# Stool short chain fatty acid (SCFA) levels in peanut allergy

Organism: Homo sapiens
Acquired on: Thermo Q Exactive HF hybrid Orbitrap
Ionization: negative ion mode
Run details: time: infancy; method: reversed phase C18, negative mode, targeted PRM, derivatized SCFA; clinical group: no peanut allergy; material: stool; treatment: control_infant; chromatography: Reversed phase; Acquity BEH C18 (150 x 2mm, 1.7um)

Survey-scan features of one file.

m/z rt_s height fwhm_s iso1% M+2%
243.011 516 6.7e3 15 - -
364.878 517 4.9e3 2 - -
413.201 517 1.7e4 3 - -
207.918 517 6.7e3 7 - -
336.891 517 5.3e3 3 - -
249.031 517 5.0e3 48 - -
290.040 517 4.9e3 3 - -
290.949 517 4.8e3 15 - -
215.010 518 1.8e4 1 - -
324.883 518 1.0e4 59 - -
207.984 518 5.7e3 29 - -
223.201 518 1.8e4 3 - -
188.907 518 5.4e3 12 - -
366.888 518 4.8e3 3 - -
380.238 518 2.0e4 15 - -
194.988 518 6.1e3 34 - -
295.882 518 5.6e3 17 - -
288.915 518 5.0e3 2 - -
373.091 519 1.3e4 3 - -
378.148 519 9.4e3 3 - -
199.899 519 7.6e3 7 - -
316.875 519 4.9e3 9 - -
373.156 519 2.7e4 3 17 -
346.137 519 1.7e4 3 - -
481.877 520 6.5e3 45 - -
451.271 520 2.0e4 3 25 -
405.265 520 6.8e3 3 - -
214.948 520 5.4e3 24 - -
469.227 520 5.2e3 3 - -
447.222 520 1.9e4 13 29 -
265.851 520 1.0e4 59 - -
391.897 520 5.2e3 13 - -
241.132 521 8.3e3 4 - -
453.927 521 5.5e3 41 - -
288.915 521 5.0e3 15 - -
333.895 521 6.4e3 17 - -
164.897 521 5.1e3 1 - -
468.897 521 4.9e3 6 - -
328.895 521 4.9e3 28 - -
301.919 522 2.1e4 60 - -
217.865 522 1.7e4 59 - -
414.157 522 1.2e4 3 - -
397.167 522 9.7e3 2 - -
351.161 522 8.9e3 2 - -
433.837 522 5.8e3 36 - -
207.878 522 5.2e3 7 - -
166.926 522 7.1e3 5 - -
251.129 523 1.1e4 2 - -
174.914 523 2.2e4 11 - -
317.893 523 6.4e3 22 - -
164.896 523 5.9e3 6 - -
177.952 523 5.2e3 18 - -
235.862 523 1.2e4 11 - -
180.929 523 1.0e4 12 - -
354.896 523 5.1e3 12 - -
198.093 523 1.8e4 3 - -
325.907 524 6.7e3 54 - -
204.937 524 6.0e3 41 - -
164.897 524 5.0e3 2 - -
332.042 525 2.2e4 3 - -
439.917 525 5.4e3 2 - -
268.038 525 5.3e3 2 - -
305.022 525 2.2e4 3 - -
217.164 525 8.8e3 3 - -
307.020 525 7.5e3 2 - -
397.974 525 1.1e4 3 - -
181.016 525 1.1e4 12 - -
242.876 525 8.4e3 12 - -
327.897 525 6.6e3 28 - -
323.939 525 5.7e3 28 - -
368.971 525 5.5e3 3 - -
207.918 525 5.3e3 3 - -
419.108 525 5.0e3 2 - -
173.118 525 5.0e3 9 - -
174.997 526 2.3e4 12 - -
356.112 526 9.4e3 3 - -
207.976 526 7.0e3 31 - -
308.907 526 5.3e3 26 - -
194.966 526 5.0e3 19 - -
256.921 526 5.8e3 16 - -
244.940 526 8.3e3 59 - -
199.899 526 7.9e3 7 - -
290.874 526 6.0e3 42 - -
342.873 526 6.0e3 17 - -
166.014 526 5.4e3 38 - -
471.243 526 2.6e4 3 33 -
420.842 526 2.4e4 76 - -
469.281 526 9.0e3 3 - -
230.887 526 7.4e3 34 - -
292.094 526 6.3e3 3 - -
377.844 527 7.8e3 13 - -
380.923 527 5.8e3 49 - -
295.882 527 5.1e3 8 - -
311.834 527 5.1e3 10 - -
253.904 527 5.0e3 12 - -
236.068 527 6.7e3 2 - -
411.855 527 5.4e3 9 - -
470.205 527 5.2e3 4 - -
231.955 527 5.3e3 4 - -
222.886 528 6.4e3 58 - -
265.890 528 1.4e4 60 - -
166.926 528 6.7e3 5 - -
210.929 528 4.8e3 3 - -
235.991 528 1.3e4 40 - -
211.097 528 1.1e4 18 - -
240.903 528 4.8e3 7 - -
207.984 528 5.5e3 29 - -
267.873 529 6.0e3 3 - -
207.918 530 5.4e3 2 - -
164.897 530 5.2e3 3 - -
390.875 530 1.3e4 59 - -
352.920 530 7.2e3 38 - -
489.830 530 5.3e3 25 - -
243.011 530 6.6e3 29 - -
363.870 530 6.8e3 35 - -
355.856 530 5.7e3 18 - -
239.129 530 5.0e3 7 - -
363.876 530 4.9e3 10 - -
483.333 531 1.7e4 2 25 -
209.833 531 5.4e3 22 - -
165.930 531 5.0e3 9 - -
407.873 531 8.2e3 57 - -
326.855 531 4.9e3 5 - -
472.159 531 2.3e4 2 18 -
227.129 531 7.2e3 8 - -
256.937 531 4.8e3 24 - -
261.851 532 2.2e4 60 - -
283.914 532 1.4e4 60 - -
273.924 532 7.3e3 12 - -
237.908 532 4.9e3 16 - -
324.943 532 5.5e3 30 - -
327.110 532 5.3e3 2 - -
307.105 532 2.1e4 3 - -
324.095 532 9.6e3 4 - -
281.003 532 9.1e3 26 - -
201.932 532 7.3e3 56 - -
261.100 533 2.5e4 3 - -
174.915 533 2.1e4 6 - -
180.930 533 1.0e4 6 - -
417.926 533 9.7e3 12 - -
210.983 533 8.5e3 59 - -
199.899 533 7.5e3 6 - -
297.993 533 7.3e3 22 - -
297.076 533 5.4e3 3 - -
248.891 533 5.2e3 10 - -
420.860 533 4.8e3 7 - -
207.878 533 5.7e3 14 - -
242.877 533 5.3e3 7 - -
181.050 533 4.8e3 4 - -
235.862 534 1.3e4 6 - -
210.937 534 7.7e3 17 - -
287.913 534 4.9e3 13 - -
217.164 534 1.7e4 3 - -
344.123 534 6.2e3 3 - -
355.894 534 5.1e3 15 - -
411.855 534 5.0e3 2 - -
354.897 534 4.8e3 4 - -
181.973 535 1.7e4 8 - -
469.227 535 1.2e4 4 32 -
215.010 535 2.0e4 4 - -
324.173 536 7.7e3 3 - -
222.984 536 4.8e3 24 - -
178.062 536 1.8e4 4 - -
399.920 536 1.5e4 58 - -
388.875 536 7.8e3 10 - -
469.110 536 7.4e3 3 - -
249.919 536 7.4e3 52 - -
363.876 536 5.9e3 5 - -
181.050 536 5.1e3 1 - -
247.924 537 1.8e4 61 - -
366.888 537 5.8e3 19 - -
464.118 537 2.6e4 3 22 -
411.185 537 2.3e4 3 26 -
437.099 537 1.9e4 3 - -
199.899 537 6.1e3 3 - -
439.096 537 5.6e3 3 - -
305.099 537 7.2e3 5 - -
378.168 537 5.7e3 3 - -
210.930 537 4.9e3 5 - -
237.111 538 2.3e4 4 - -
216.132 538 1.6e4 4 - -
404.844 538 6.8e3 5 - -
452.195 538 5.3e3 2 - -
159.102 538 9.4e3 16 - -
271.925 538 6.4e3 32 - -
460.857 538 5.7e3 32 - -
290.949 538 4.8e3 13 - -
377.219 538 6.9e3 12 - -
166.955 538 5.5e3 13 - -
215.010 539 2.5e4 1 - -
365.003 539 1.7e4 3 - -
267.112 539 1.4e4 2 - -
396.073 539 1.1e4 3 - -
180.928 539 9.3e3 6 - -
174.998 539 6.0e3 2 - -
364.014 539 5.5e3 2 - -
380.108 539 5.5e3 3 - -
171.019 539 5.4e3 22 - -
302.092 539 2.8e4 3 13 40
363.006 539 2.7e4 3 - -
